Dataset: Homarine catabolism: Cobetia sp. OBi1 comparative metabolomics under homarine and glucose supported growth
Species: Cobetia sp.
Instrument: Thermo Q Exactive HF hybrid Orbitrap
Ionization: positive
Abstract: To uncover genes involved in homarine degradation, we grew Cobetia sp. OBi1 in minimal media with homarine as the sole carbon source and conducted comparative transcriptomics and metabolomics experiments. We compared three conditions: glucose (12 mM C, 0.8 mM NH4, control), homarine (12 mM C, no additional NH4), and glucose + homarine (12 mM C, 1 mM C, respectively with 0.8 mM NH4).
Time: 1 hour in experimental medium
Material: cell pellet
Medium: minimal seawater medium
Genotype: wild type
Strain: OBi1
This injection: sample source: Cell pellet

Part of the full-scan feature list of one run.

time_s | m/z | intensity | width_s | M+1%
710 | 176.056 | 1.1e4 | 8 | -
710 | 156.102 | 1.1e4 | 19 | -
710 | 375.087 | 1.0e4 | 6 | -
710 | 199.083 | 1.0e4 | 15 | -
710 | 99.092 | 9.7e3 | 11 | -
710 | 203.103 | 9.6e3 | 5 | -
710 | 398.994 | 9.1e3 | 10 | -
710 | 141.047 | 9.1e3 | 9 | -
710 | 94.053 | 8.7e3 | 9 | -
710 | 150.116 | 8.2e3 | 11 | -
711 | 186.076 | 4.1e4 | 12 | -
711 | 336.067 | 2.7e4 | 10 | -
711 | 179.064 | 1.7e4 | 68 | -
711 | 355.011 | 1.3e4 | 13 | -
711 | 136.076 | 1.1e4 | 18 | -
712 | 120.091 | 8.7e3 | 17 | -
713 | 88.022 | 2.3e4 | 15 | -
713 | 402.023 | 1.8e4 | 11 | -
713 | 346.028 | 1.4e4 | 13 | -
713 | 164.971 | 1.2e4 | 49 | -
714 | 249.108 | 5.3e4 | 12 | -
714 | 193.002 | 3.6e4 | 62 | -
714 | 118.061 | 3.1e4 | 14 | -
714 | 413.042 | 2.8e4 | 11 | -
714 | 308.056 | 1.9e4 | 13 | -
714 | 357.046 | 1.7e4 | 16 | -
714 | 314.065 | 1.6e4 | 15 | -
714 | 214.006 | 1.4e4 | 14 | -
714 | 181.997 | 1.2e4 | 62 | -
714 | 200.968 | 1.1e4 | 32 | -
714 | 158.986 | 1.1e4 | 22 | -
714 | 179.056 | 1.0e4 | 13 | -
714 | 478.865 | 9.9e3 | 10 | -
714 | 108.057 | 8.8e3 | 6 | -
715 | 231.098 | 8.0e4 | 16 | 10
715 | 186.953 | 2.3e4 | 40 | -
715 | 250.051 | 1.6e4 | 35 | -
715 | 144.928 | 1.5e4 | 13 | -
715 | 295.019 | 1.5e4 | 12 | -
715 | 278.903 | 1.5e4 | 12 | -
715 | 140.959 | 1.2e4 | 11 | -
715 | 234.998 | 1.1e4 | 8 | -
715 | 71.050 | 1.0e4 | 15 | -
715 | 156.138 | 9.7e3 | 5 | -
715 | 106.972 | 8.6e3 | 13 | -
716 | 178.986 | 3.7e4 | 52 | -
716 | 203.053 | 2.4e4 | 28 | -
716 | 290.063 | 1.6e4 | 12 | -
716 | 286.096 | 1.1e4 | 10 | -
716 | 73.085 | 9.7e3 | 12 | -
716 | 122.060 | 8.6e3 | 16 | -
717 | 233.125 | 2.4e4 | 12 | -
717 | 262.140 | 1.5e4 | 11 | -
717 | 218.937 | 1.3e4 | 9 | -
717 | 335.978 | 1.2e4 | 23 | -
717 | 278.995 | 1.1e4 | 12 | -
717 | 164.136 | 1.0e4 | 24 | -
717 | 170.100 | 8.5e3 | 90 | -
718 | 453.122 | 2.1e4 | 12 | -
718 | 169.058 | 2.0e4 | 28 | -
718 | 209.013 | 1.8e4 | 29 | -
718 | 555.239 | 1.6e4 | 11 | -
718 | 217.107 | 9.3e3 | 8 | -
719 | 128.954 | 6.3e4 | 14 | -
719 | 249.064 | 2.0e4 | 25 | -
719 | 560.079 | 1.4e4 | 10 | -
719 | 168.066 | 1.1e4 | 15 | -
719 | 376.078 | 9.5e3 | 7 | -
719 | 432.238 | 8.8e3 | 19 | -
720 | 272.980 | 7.6e4 | 13 | -
720 | 533.257 | 5.7e4 | 12 | 24
720 | 250.998 | 5.2e4 | 11 | -
720 | 354.099 | 3.3e4 | 88 | -
720 | 448.166 | 3.1e4 | 13 | -
720 | 107.967 | 8.8e3 | 8 | -
720 | 328.976 | 8.3e3 | 11 | -
720 | 304.114 | 8.0e3 | 6 | -
721 | 140.011 | 8.2e4 | 13 | -
721 | 216.985 | 4.6e4 | 13 | -
721 | 314.075 | 3.9e4 | 12 | -
721 | 306.130 | 3.4e4 | 11 | -
721 | 246.080 | 3.2e4 | 45 | -
721 | 294.962 | 3.0e4 | 12 | -
721 | 227.064 | 2.1e4 | 13 | -
721 | 350.958 | 1.3e4 | 15 | -
721 | 328.112 | 1.2e4 | 9 | -
721 | 235.081 | 9.4e3 | 9 | -
721 | 294.952 | 8.5e3 | 17 | -
721 | 188.948 | 7.9e3 | 11 | -
722 | 320.083 | 3.8e4 | 10 | -
722 | 124.041 | 2.9e4 | 37 | -
722 | 269.111 | 2.1e4 | 10 | -
722 | 176.962 | 2.0e4 | 26 | -
722 | 114.559 | 1.0e4 | 79 | -
722 | 214.984 | 1.0e4 | 22 | -
722 | 214.990 | 9.2e3 | 10 | -
722 | 232.959 | 7.8e3 | 7 | -
722 | 125.090 | 7.8e3 | 18 | -
723 | 250.093 | 6.5e4 | 12 | -
723 | 189.005 | 1.2e4 | 11 | -
723 | 259.091 | 1.2e4 | 13 | -
723 | 85.051 | 7.6e3 | 8 | -
725 | 193.009 | 7.7e4 | 11 | -
725 | 305.146 | 2.3e4 | 13 | -
725 | 261.121 | 1.7e4 | 35 | -
726 | 167.023 | 6.1e4 | 11 | -
726 | 401.140 | 1.1e4 | 18 | -
726 | 208.982 | 1.0e4 | 8 | -
726 | 120.081 | 8.7e3 | 28 | -
728 | 223.057 | 2.8e4 | 11 | -
728 | 227.081 | 2.1e4 | 10 | -
728 | 182.997 | 8.7e3 | 7 | -
728 | 307.031 | 8.5e3 | 6 | -
729 | 162.998 | 8.2e4 | 11 | -
729 | 339.070 | 8.0e4 | 12 | 13
729 | 361.052 | 2.0e4 | 13 | -
729 | 337.041 | 1.9e4 | 13 | -
729 | 211.039 | 1.7e4 | 10 | -
729 | 362.024 | 1.6e4 | 11 | -
729 | 222.022 | 1.1e4 | 11 | -
729 | 178.972 | 1.1e4 | 8 | -
729 | 151.087 | 9.8e3 | 17 | -
729 | 128.107 | 9.0e3 | 19 | -
729 | 417.047 | 9.0e3 | 6 | -
729 | 178.058 | 9.0e3 | 7 | -
729 | 94.053 | 8.5e3 | 111 | -
729 | 272.088 | 8.2e3 | 9 | -
730 | 262.103 | 4.2e4 | 9 | -
730 | 368.099 | 3.8e4 | 139 | -
730 | 425.003 | 2.3e4 | 11 | -
730 | 456.027 | 2.1e4 | 138 | -
730 | 296.064 | 2.0e4 | 11 | -
730 | 369.007 | 1.8e4 | 12 | -
730 | 171.084 | 1.5e4 | 86 | -
730 | 458.025 | 9.3e3 | 57 | -
730 | 288.290 | 8.8e3 | 54 | -
730 | 418.019 | 8.7e3 | 6 | -
730 | 170.027 | 7.6e3 | 5 | -
731 | 216.995 | 6.1e4 | 9 | -
731 | 347.025 | 5.6e4 | 12 | -
731 | 195.013 | 4.8e4 | 11 | -
731 | 190.057 | 4.1e4 | 11 | -
731 | 220.083 | 2.9e4 | 12 | -
731 | 269.035 | 2.0e4 | 136 | -
731 | 184.980 | 1.9e4 | 13 | -
731 | 232.968 | 9.8e3 | 8 | -
731 | 275.278 | 9.6e3 | 15 | -
731 | 99.092 | 8.3e3 | 13 | -
731 | 119.084 | 7.8e3 | 33 | -
731 | 384.979 | 7.7e3 | 12 | -
732 | 127.025 | 7.5e4 | 11 | -
732 | 315.059 | 4.8e4 | 11 | -
732 | 342.070 | 3.9e4 | 10 | -
732 | 172.024 | 2.7e4 | 9 | -
732 | 403.021 | 1.6e4 | 11 | -
732 | 170.012 | 1.2e4 | 9 | -
732 | 240.143 | 8.7e3 | 5 | -
733 | 630.071 | 7.6e4 | 11 | 17
733 | 336.048 | 3.8e4 | 13 | -
733 | 144.077 | 3.2e4 | 48 | -
733 | 255.095 | 2.8e4 | 9 | -
733 | 652.054 | 2.3e4 | 13 | -
733 | 284.197 | 1.7e4 | 25 | -
733 | 276.108 | 1.5e4 | 9 | -
733 | 197.092 | 1.4e4 | 8 | -
733 | 292.947 | 1.3e4 | 17 | -
733 | 270.148 | 1.0e4 | 8 | -
733 | 220.133 | 9.6e3 | 25 | -
733 | 215.103 | 9.3e3 | 6 | -
733 | 171.005 | 8.9e3 | 6 | -
733 | 104.037 | 8.5e3 | 88 | -
733 | 140.107 | 8.3e3 | 8 | -
733 | 126.092 | 7.6e3 | 31 | -
735 | 248.983 | 2.2e4 | 13 | -
735 | 214.969 | 2.1e4 | 16 | -
735 | 270.965 | 1.7e4 | 10 | -
735 | 257.074 | 1.4e4 | 10 | -
735 | 219.977 | 1.1e4 | 9 | -
735 | 192.987 | 1.1e4 | 12 | -
735 | 133.063 | 9.4e3 | 51 | -
735 | 61.061 | 8.2e3 | 19 | -
735 | 324.077 | 8.0e3 | 49 | -
736 | 190.993 | 6.9e4 | 12 | -
736 | 123.081 | 1.0e4 | 20 | -
736 | 206.967 | 9.9e3 | 9 | -
736 | 71.050 | 9.0e3 | 41 | -
737 | 178.951 | 1.6e4 | 9 | -
737 | 324.061 | 8.8e3 | 7 | -
738 | 378.962 | 1.2e4 | 8 | -
738 | 316.959 | 1.0e4 | 6 | -
738 | 212.975 | 9.6e3 | 8 | -
739 | 279.003 | 4.8e4 | 12 | -
739 | 322.967 | 2.4e4 | 12 | -
739 | 260.992 | 1.4e4 | 12 | -
739 | 134.096 | 1.3e4 | 100 | -
739 | 251.052 | 9.2e3 | 7 | -
739 | 109.102 | 8.3e3 | 52 | -
740 | 425.044 | 4.2e4 | 37 | -
740 | 292.114 | 1.9e4 | 11 | -
740 | 545.150 | 1.4e4 | 8 | -
